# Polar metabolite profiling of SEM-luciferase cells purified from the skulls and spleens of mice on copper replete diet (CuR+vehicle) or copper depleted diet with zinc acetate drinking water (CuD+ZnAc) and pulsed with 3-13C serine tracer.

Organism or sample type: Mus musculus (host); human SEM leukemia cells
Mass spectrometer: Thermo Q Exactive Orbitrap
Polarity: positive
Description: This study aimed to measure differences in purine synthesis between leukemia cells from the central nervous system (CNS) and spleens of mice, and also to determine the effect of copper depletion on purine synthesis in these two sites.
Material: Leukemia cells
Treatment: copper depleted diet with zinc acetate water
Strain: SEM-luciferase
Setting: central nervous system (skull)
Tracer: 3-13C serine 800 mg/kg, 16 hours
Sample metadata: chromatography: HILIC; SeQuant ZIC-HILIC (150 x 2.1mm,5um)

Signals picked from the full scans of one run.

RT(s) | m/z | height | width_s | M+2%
508 | 284.070 | 8.8e5 | 19 | -
508 | 224.056 | 8.3e5 | 9 | -
508 | 288.109 | 5.1e5 | 17 | -
508 | 250.086 | 4.7e5 | 30 | -
508 | 112.050 | 4.6e5 | 19 | -
508 | 461.057 | 4.5e5 | 7 | -
508 | 233.072 | 4.5e5 | 13 | -
508 | 212.210 | 3.6e5 | 10 | -
508 | 428.012 | 3.3e5 | 9 | -
508 | 294.072 | 3.0e5 | 7 | -
508 | 419.059 | 2.8e5 | 14 | -
508 | 173.020 | 2.4e5 | 9 | -
508 | 266.080 | 2.3e5 | 7 | -
508 | 158.165 | 2.0e5 | 15 | -
509 | 290.077 | 1.6e6 | 9 | -
509 | 168.043 | 9.7e5 | 14 | -
509 | 308.086 | 9.4e5 | 8 | -
509 | 383.020 | 8.5e5 | 11 | -
509 | 471.006 | 5.7e5 | 9 | -
509 | 361.155 | 5.4e5 | 13 | -
509 | 162.075 | 5.3e5 | 14 | -
509 | 486.042 | 4.4e5 | 13 | -
509 | 347.056 | 3.9e5 | 13 | -
509 | 104.079 | 3.6e5 | 6 | -
509 | 810.569 | 2.7e5 | 14 | -
509 | 256.087 | 2.7e5 | 5 | -
509 | 280.141 | 1.9e5 | 7 | -
510 | 143.048 | 9.8e5 | 5 | -
510 | 412.019 | 9.2e5 | 13 | -
510 | 104.112 | 5.0e5 | 22 | -
510 | 87.044 | 4.1e5 | 13 | -
511 | 160.060 | 1.0e6 | 16 | -
511 | 104.103 | 8.7e5 | 13 | -
511 | 348.073 | 8.2e5 | 9 | -
511 | 155.042 | 7.6e5 | 6 | -
511 | 204.132 | 5.6e5 | 9 | -
511 | 375.022 | 4.1e5 | 5 | -
511 | 210.078 | 2.0e5 | 5 | -
512 | 227.099 | 4.6e5 | 16 | -
512 | 228.114 | 3.8e5 | 5 | -
512 | 324.079 | 3.1e5 | 7 | -
513 | 523.071 | 9.5e5 | 6 | -
513 | 473.132 | 7.5e5 | 8 | -
513 | 148.083 | 5.8e5 | 7 | -
513 | 371.023 | 5.7e5 | 7 | -
513 | 169.985 | 4.9e5 | 6 | -
515 | 131.046 | 9.6e5 | 18 | -
515 | 118.061 | 9.4e5 | 16 | -
515 | 493.044 | 8.4e5 | 11 | -
515 | 148.038 | 7.0e5 | 5 | -
515 | 508.077 | 6.4e5 | 10 | -
516 | 647.112 | 1.6e6 | 16 | -
516 | 456.034 | 1.4e6 | 11 | -
516 | 130.056 | 7.3e5 | 19 | -
516 | 266.116 | 5.5e5 | 9 | -
516 | 91.713 | 4.9e5 | 9 | -
517 | 85.028 | 1.5e6 | 16 | -
517 | 587.101 | 1.1e6 | 9 | -
517 | 309.076 | 9.5e5 | 13 | -
517 | 295.102 | 7.8e5 | 5 | -
517 | 136.063 | 5.8e5 | 7 | -
517 | 625.113 | 4.1e5 | 6 | -
517 | 349.999 | 3.2e5 | 8 | -
518 | 172.060 | 8.3e5 | 14 | -
518 | 75.031 | 6.2e5 | 14 | -
518 | 645.071 | 4.7e5 | 8 | -
518 | 80.049 | 4.7e5 | 8 | -
519 | 538.100 | 1.2e6 | 17 | -
519 | 639.091 | 6.3e5 | 5 | -
519 | 331.040 | 5.8e5 | 10 | -
519 | 529.053 | 4.4e5 | 8 | -
520 | 629.093 | 1.3e6 | 8 | -
520 | 517.122 | 1.3e6 | 15 | -
520 | 384.095 | 8.8e5 | 13 | -
520 | 395.139 | 8.7e5 | 16 | -
520 | 91.713 | 6.7e5 | 27 | -
520 | 130.090 | 5.9e5 | 21 | -
521 | 484.073 | 1.0e6 | 14 | -
521 | 830.180 | 8.3e5 | 9 | -
523 | 148.048 | 1.5e6 | 14 | -
523 | 156.041 | 1.3e6 | 17 | -
523 | 425.021 | 1.1e6 | 19 | -
523 | 86.096 | 1.1e6 | 9 | -
523 | 166.026 | 9.4e5 | 11 | -
523 | 110.057 | 7.7e5 | 16 | -
523 | 532.351 | 6.5e5 | 93 | -
523 | 318.054 | 6.5e5 | 13 | -
523 | 71.073 | 5.8e5 | 8 | -
524 | 641.132 | 7.2e5 | 11 | -
524 | 546.066 | 6.6e5 | 6 | -
524 | 80.973 | 5.2e5 | 19 | -
526 | 548.108 | 1.6e6 | 14 | -
526 | 148.013 | 1.6e6 | 7 | -
526 | 550.171 | 1.1e6 | 6 | -
526 | 586.062 | 6.3e5 | 8 | -
526 | 120.101 | 5.9e5 | 13 | -
526 | 361.040 | 5.3e5 | 11 | -
527 | 184.053 | 1.1e6 | 9 | -
527 | 184.089 | 9.7e5 | 18 | -
527 | 131.162 | 6.8e5 | 9 | -
528 | 819.097 | 9.2e5 | 16 | -
528 | 88.112 | 9.0e5 | 29 | -
528 | 107.053 | 6.5e5 | 8 | -
528 | 91.714 | 5.1e5 | 15 | -
528 | 399.094 | 4.6e5 | 7 | -
529 | 359.152 | 1.2e6 | 10 | -
529 | 184.105 | 8.4e5 | 15 | -
529 | 711.086 | 7.4e5 | 16 | -
529 | 381.132 | 7.4e5 | 6 | -
529 | 391.139 | 6.8e5 | 8 | -
529 | 184.044 | 6.7e5 | 9 | -
529 | 161.128 | 5.9e5 | 16 | -
529 | 161.079 | 5.3e5 | 5 | -
529 | 664.427 | 5.1e5 | 25 | -
531 | 176.094 | 1.3e6 | 5 | -
531 | 871.173 | 1.0e6 | 11 | -
531 | 903.164 | 7.5e5 | 8 | -
531 | 449.091 | 7.4e5 | 9 | -
531 | 813.118 | 6.9e5 | 13 | -
531 | 272.164 | 6.2e5 | 14 | -
531 | 582.176 | 5.7e5 | 8 | -
532 | 234.151 | 8.7e5 | 13 | -
532 | 127.025 | 6.2e5 | 10 | -
532 | 420.034 | 5.7e5 | 13 | -
532 | 457.109 | 4.7e5 | 10 | -
533 | 176.109 | 1.3e6 | 13 | -
533 | 345.089 | 1.3e6 | 10 | -
533 | 139.055 | 1.2e6 | 11 | -
533 | 351.182 | 1.1e6 | 8 | -
533 | 159.081 | 1.1e6 | 9 | -
533 | 74.023 | 9.7e5 | 16 | -
533 | 363.170 | 6.5e5 | 13 | -
533 | 820.100 | 5.5e5 | 8 | -
533 | 742.073 | 5.4e5 | 13 | -
533 | 252.101 | 4.7e5 | 18 | -
533 | 159.023 | 3.6e5 | 9 | -
533 | 438.353 | 3.5e5 | 147 | -
534 | 160.073 | 1.5e6 | 14 | -
534 | 141.065 | 1.1e6 | 16 | -
534 | 485.100 | 7.6e5 | 14 | -
534 | 296.039 | 3.1e5 | 9 | -
535 | 111.091 | 1.4e6 | 11 | -
535 | 376.007 | 1.3e6 | 16 | -
535 | 133.097 | 1.1e6 | 14 | -
535 | 76.459 | 1.1e6 | 15 | -
535 | 177.032 | 4.4e5 | 15 | -
535 | 184.118 | 4.1e5 | 11 | -
535 | 275.064 | 3.9e5 | 6 | -
535 | 246.150 | 3.9e5 | 7 | -
535 | 86.060 | 3.8e5 | 15 | -
535 | 150.058 | 3.7e5 | 76 | -
535 | 200.164 | 3.1e5 | 8 | -
536 | 200.102 | 1.6e6 | 14 | -
536 | 76.457 | 9.1e5 | 15 | -
536 | 347.001 | 9.0e5 | 15 | -
536 | 271.096 | 7.6e5 | 21 | -
536 | 130.097 | 6.2e5 | 14 | -
536 | 505.345 | 5.2e5 | 9 | -
536 | 132.101 | 4.3e5 | 55 | -
536 | 211.069 | 3.9e5 | 15 | -
536 | 280.093 | 3.7e5 | 11 | -
536 | 692.104 | 3.6e5 | 10 | -
536 | 76.570 | 3.6e5 | 11 | -
537 | 806.093 | 7.5e5 | 11 | -
537 | 158.092 | 6.3e5 | 14 | -
537 | 576.376 | 5.9e5 | 25 | -
537 | 504.739 | 5.1e5 | 16 | -
537 | 454.093 | 5.1e5 | 17 | -
537 | 142.049 | 4.9e5 | 15 | -
537 | 318.163 | 3.5e5 | 13 | -
539 | 542.991 | 1.3e6 | 18 | -
539 | 126.266 | 6.2e5 | 16 | -
539 | 504.730 | 4.5e5 | 10 | -
540 | 272.992 | 7.2e5 | 19 | -
540 | 306.046 | 6.6e5 | 10 | -
540 | 352.304 | 5.8e5 | 42 | -
540 | 505.338 | 4.3e5 | 9 | -
541 | 148.054 | 7.9e5 | 10 | -
541 | 445.357 | 5.7e5 | 293 | -
541 | 437.067 | 5.0e5 | 16 | -
541 | 340.972 | 4.4e5 | 13 | -
541 | 699.031 | 4.0e5 | 9 | -
541 | 320.060 | 3.6e5 | 13 | -
542 | 419.059 | 1.5e6 | 17 | -
542 | 510.035 | 9.9e5 | 15 | -
542 | 284.043 | 6.6e5 | 14 | -
542 | 302.052 | 5.9e5 | 17 | -
542 | 328.111 | 5.3e5 | 15 | -
542 | 86.096 | 4.7e5 | 24 | -
542 | 490.146 | 4.7e5 | 13 | -
542 | 560.045 | 4.3e5 | 17 | -
542 | 241.125 | 3.3e5 | 8 | -
542 | 128.143 | 2.4e5 | 9 | -
543 | 863.040 | 1.2e6 | 14 | -
543 | 677.049 | 6.8e5 | 11 | -
543 | 530.073 | 5.7e5 | 11 | -
543 | 120.101 | 2.9e5 | 14 | -
543 | 396.373 | 1.9e5 | 15 | -
544 | 190.047 | 6.3e5 | 14 | -
544 | 542.039 | 5.8e5 | 14 | -
544 | 298.024 | 4.6e5 | 10 | -
544 | 532.070 | 3.6e5 | 10 | -
544 | 479.996 | 3.1e5 | 11 | -
544 | 250.992 | 2.3e5 | 10 | -
544 | 290.018 | 2.1e5 | 9 | -
545 | 378.050 | 1.1e6 | 18 | -
545 | 392.965 | 7.1e5 | 11 | -
545 | 502.035 | 6.8e5 | 13 | -
545 | 124.058 | 5.3e5 | 91 | -
545 | 321.040 | 4.4e5 | 13 | -
545 | 214.046 | 4.3e5 | 16 | -
545 | 504.031 | 4.3e5 | 13 | -
545 | 380.970 | 4.2e5 | 9 | -
545 | 548.998 | 2.8e5 | 7 | -
545 | 205.084 | 2.6e5 | 7 | -
545 | 227.209 | 2.4e5 | 8 | -
547 | 530.987 | 1.2e6 | 9 | -
547 | 376.974 | 9.1e5 | 13 | -
547 | 390.968 | 9.1e5 | 14 | -
547 | 394.961 | 6.2e5 | 9 | -
547 | 613.125 | 5.4e5 | 14 | -
547 | 548.972 | 4.8e5 | 8 | -
547 | 526.398 | 4.2e5 | 25 | -
547 | 663.419 | 3.8e5 | 38 | -
547 | 344.212 | 3.7e5 | 29 | -
547 | 198.075 | 3.7e5 | 36 | -
547 | 244.159 | 3.4e5 | 10 | -
547 | 216.982 | 3.3e5 | 7 | -
547 | 312.102 | 2.9e5 | 5 | -
547 | 302.232 | 2.8e5 | 24 | -
547 | 98.060 | 2.5e5 | 16 | -
547 | 280.093 | 2.5e5 | 17 | -
547 | 80.973 | 1.9e5 | 9 | -
548 | 164.055 | 7.4e5 | 14 | -
548 | 230.061 | 6.2e5 | 36 | -
548 | 309.117 | 5.3e5 | 15 | -
548 | 378.971 | 5.3e5 | 11 | -
548 | 310.101 | 5.3e5 | 38 | -
548 | 356.070 | 3.6e5 | 22 | -
548 | 377.147 | 3.4e5 | 37 | -
548 | 482.168 | 3.3e5 | 7 | -
549 | 843.102 | 1.4e6 | 9 | -
549 | 330.032 | 5.6e5 | 13 | -
549 | 97.027 | 5.2e5 | 16 | -
549 | 164.073 | 4.4e5 | 17 | -
549 | 331.040 | 4.2e5 | 17 | -
549 | 433.052 | 3.4e5 | 9 | -
549 | 810.568 | 3.2e5 | 26 | -
549 | 935.109 | 3.1e5 | 7 | -
549 | 264.040 | 3.1e5 | 37 | -
549 | 438.195 | 2.9e5 | 13 | -
549 | 470.977 | 2.9e5 | 26 | -
549 | 117.102 | 2.5e5 | 16 | -
549 | 453.028 | 2.3e5 | 9 | -
550 | 511.048 | 5.3e5 | 6 | -
550 | 210.194 | 3.2e5 | 25 | -
550 | 263.047 | 3.2e5 | 31 | -
550 | 302.007 | 3.0e5 | 7 | -
550 | 693.041 | 2.3e5 | 7 | -
550 | 603.051 | 1.9e5 | 5 | -
551 | 829.074 | 7.0e5 | 10 | -
551 | 238.088 | 5.0e5 | 9 | -
551 | 784.006 | 4.5e5 | 13 | -
551 | 786.005 | 3.4e5 | 7 | -
551 | 681.450 | 2.7e5 | 15 | -
552 | 522.102 | 1.4e6 | 14 | -
552 | 600.016 | 1.1e6 | 10 | -
552 | 256.088 | 1.1e6 | 30 | -
552 | 497.027 | 1.0e6 | 13 | -
552 | 511.065 | 7.7e5 | 14 | -
552 | 858.075 | 7.4e5 | 10 | -
552 | 412.367 | 6.2e5 | 50 | -
552 | 246.110 | 6.1e5 | 15 | -
552 | 603.098 | 5.0e5 | 11 | -
552 | 621.998 | 4.6e5 | 11 | -
552 | 813.117 | 4.0e5 | 14 | -
552 | 643.057 | 3.7e5 | 13 | -
552 | 827.145 | 3.6e5 | 5 | -
552 | 127.061 | 2.6e5 | 14 | -
552 | 677.099 | 2.6e5 | 7 | -
552 | 393.083 | 2.6e5 | 23 | -
552 | 531.102 | 2.4e5 | 9 | -
552 | 428.153 | 2.1e5 | 8 | -
552 | 209.152 | 1.9e5 | 6 | -
552 | 237.191 | 1.5e5 | 6 | -
553 | 472.067 | 6.2e5 | 14 | -
553 | 342.053 | 5.3e5 | 16 | -
553 | 633.050 | 5.1e5 | 8 | -
553 | 249.057 | 4.1e5 | 19 | -
553 | 264.032 | 3.7e5 | 13 | -
553 | 755.078 | 3.2e5 | 5 | -
553 | 169.169 | 2.8e5 | 26 | -
553 | 450.031 | 2.5e5 | 10 | -
553 | 148.079 | 2.4e5 | 19 | -
553 | 340.038 | 2.1e5 | 8 | -
553 | 198.148 | 1.9e5 | 7 | -
555 | 361.035 | 1.2e6 | 13 | -
555 | 270.093 | 8.2e5 | 17 | -
555 | 322.029 | 3.7e5 | 14 | -
555 | 110.034 | 3.7e5 | 15 | -
555 | 198.036 | 1.8e5 | 9 | -
556 | 160.060 | 1.3e6 | 24 | -
556 | 916.116 | 1.3e6 | 10 | 17
556 | 877.018 | 8.8e5 | 10 | -
556 | 213.014 | 8.6e5 | 16 | -
556 | 782.008 | 7.9e5 | 11 | -
556 | 663.071 | 7.9e5 | 10 | -
556 | 649.044 | 6.6e5 | 7 | -
556 | 482.375 | 3.1e5 | 40 | -
556 | 354.320 | 2.8e5 | 31 | -
556 | 427.772 | 2.1e5 | 8 | -
557 | 347.009 | 1.6e6 | 14 | -
557 | 349.001 | 8.9e5 | 13 | -
557 | 465.963 | 6.7e5 | 15 | -
557 | 639.038 | 6.1e5 | 9 | -
557 | 411.141 | 5.9e5 | 19 | -
557 | 491.003 | 5.6e5 | 11 | -
557 | 247.087 | 5.5e5 | 18 | -
557 | 227.063 | 4.4e5 | 13 | -
557 | 116.106 | 3.9e5 | 39 | -
557 | 184.100 | 3.6e5 | 6 | -
557 | 119.035 | 3.0e5 | 8 | -
557 | 95.006 | 2.9e5 | 9 | -
557 | 107.008 | 2.7e5 | 14 | -
557 | 184.043 | 2.4e5 | 16 | -
557 | 95.005 | 2.2e5 | 8 | -
557 | 363.037 | 1.5e5 | 11 | -
558 | 97.028 | 1.6e6 | 15 | -
558 | 742.054 | 6.5e5 | 9 | -
558 | 508.076 | 5.8e5 | 13 | -
558 | 192.032 | 5.5e5 | 15 | -
558 | 774.022 | 3.8e5 | 9 | -
558 | 172.071 | 3.6e5 | 23 | -
558 | 278.077 | 2.9e5 | 24 | -
558 | 471.971 | 2.7e5 | 14 | -
558 | 428.251 | 2.3e5 | 10 | -
558 | 98.096 | 2.2e5 | 30 | -
558 | 142.086 | 2.2e5 | 11 | -
558 | 71.939 | 2.0e5 | 15 | -
558 | 509.010 | 2.0e5 | 8 | -
558 | 703.541 | 2.0e5 | 19 | -
558 | 134.081 | 1.9e5 | 9 | -
559 | 337.026 | 5.6e5 | 15 | -
559 | 296.052 | 5.3e5 | 14 | -
559 | 139.057 | 4.4e5 | 6 | -
559 | 302.075 | 3.7e5 | 13 | -
559 | 723.479 | 2.9e5 | 19 | -
559 | 498.095 | 2.7e5 | 7 | -
559 | 96.044 | 2.7e5 | 22 | -
559 | 158.044 | 2.6e5 | 17 | -
560 | 171.185 | 1.0e6 | 371 | -
560 | 360.133 | 7.6e5 | 29 | -
560 | 244.052 | 6.3e5 | 17 | -
560 | 257.036 | 5.2e5 | 14 | -
560 | 451.998 | 4.7e5 | 11 | -
560 | 641.998 | 4.1e5 | 10 | -
560 | 946.126 | 4.0e5 | 10 | -
560 | 819.093 | 3.0e5 | 11 | -
560 | 446.069 | 2.8e5 | 15 | -
560 | 297.036 | 2.8e5 | 9 | -
560 | 343.279 | 2.7e5 | 22 | -
560 | 733.071 | 2.7e5 | 8 | -
560 | 687.049 | 2.4e5 | 8 | -
561 | 235.088 | 1.2e6 | 21 | -
561 | 761.556 | 6.0e5 | 52 | -
561 | 789.588 | 5.5e5 | 65 | -
561 | 932.100 | 5.3e5 | 8 | -
561 | 232.124 | 4.8e5 | 15 | -
561 | 488.328 | 4.6e5 | 39 | -
561 | 159.156 | 3.1e5 | 23 | -
561 | 163.059 | 3.0e5 | 8 | -
561 | 380.149 | 2.9e5 | 94 | -
561 | 792.127 | 2.7e5 | 14 | -
561 | 137.058 | 2.6e5 | 10 | -
561 | 652.018 | 1.8e5 | 7 | -
561 | 71.938 | 1.7e5 | 15 | -
563 | 176.055 | 1.4e6 | 24 | -
563 | 168.065 | 1.2e6 | 14 | -
563 | 343.107 | 7.4e5 | 14 | -
563 | 755.110 | 7.1e5 | 11 | -
563 | 832.008 | 6.3e5 | 9 | -
563 | 184.091 | 3.9e5 | 14 | -
563 | 646.010 | 3.5e5 | 9 | -
563 | 290.259 | 2.8e5 | 28 | -
563 | 224.073 | 2.6e5 | 18 | -
563 | 325.062 | 2.6e5 | 16 | -
563 | 212.162 | 2.4e5 | 18 | -
563 | 378.062 | 2.4e5 | 9 | -
563 | 146.026 | 1.8e5 | 14 | -
563 | 190.070 | 1.6e5 | 9 | -
564 | 360.097 | 1.1e6 | 15 | -
564 | 192.049 | 1.1e6 | 16 | -
564 | 210.059 | 9.9e5 | 14 | -
564 | 187.079 | 7.3e5 | 9 | -
564 | 325.099 | 4.9e5 | 17 | -
564 | 319.111 | 4.0e5 | 11 | -
564 | 276.109 | 3.1e5 | 15 | -
564 | 232.077 | 2.8e5 | 25 | -
564 | 490.147 | 2.6e5 | 8 | -
564 | 312.103 | 2.1e5 | 127 | -
